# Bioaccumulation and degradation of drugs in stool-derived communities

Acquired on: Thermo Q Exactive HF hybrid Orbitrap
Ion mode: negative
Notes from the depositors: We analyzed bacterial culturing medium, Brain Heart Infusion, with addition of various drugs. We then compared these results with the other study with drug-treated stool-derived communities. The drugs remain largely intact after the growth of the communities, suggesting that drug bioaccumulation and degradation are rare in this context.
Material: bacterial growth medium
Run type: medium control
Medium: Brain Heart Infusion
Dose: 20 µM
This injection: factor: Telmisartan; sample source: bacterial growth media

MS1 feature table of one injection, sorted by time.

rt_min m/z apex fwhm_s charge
0.96 179.055 1.1e6 4 -
0.96 281.099 1.0e6 4 -
0.96 366.177 9.3e5 3 -
0.96 302.065 4.3e5 4 -
0.96 88.039 3.9e5 17 -
0.96 391.172 2.8e5 3 -
0.96 217.012 2.7e5 3 -
0.96 316.121 1.4e6 4 -
0.96 186.045 1.3e6 5 -
0.96 254.080 1.1e6 4 -
0.96 87.008 1.0e6 5 -
0.96 308.135 8.4e5 3 -
0.96 332.096 7.2e5 3 -
0.96 263.125 6.7e5 4 -
0.96 71.013 4.1e5 9 -
0.96 256.077 3.6e5 4 -
0.96 318.137 3.2e5 3 -
0.96 241.973 3.1e5 3 -
0.96 355.207 2.7e5 6 -
0.97 229.033 6.4e5 3 -
0.97 152.986 4.4e5 8 -
0.97 408.169 4.2e5 3 -
0.97 241.010 4.0e5 14 -
0.97 299.080 2.7e5 5 -
0.98 392.204 7.7e5 4 -
0.98 147.033 6.0e5 5 -
0.98 144.991 5.9e5 71 -
0.98 89.260 5.6e5 5 -
0.98 315.125 4.0e5 3 -
0.98 189.010 3.4e5 2 -
0.98 112.962 3.1e5 7 -
0.98 304.062 2.5e5 3 -
0.98 260.970 1.0e6 4 -
0.98 98.024 7.4e5 4 -
0.98 290.034 7.2e5 4 -
0.98 135.970 6.1e5 13 -
0.98 88.788 5.6e5 3 -
0.98 174.096 3.9e5 9 -
0.98 395.149 3.8e5 5 -
0.98 265.093 3.2e5 6 -
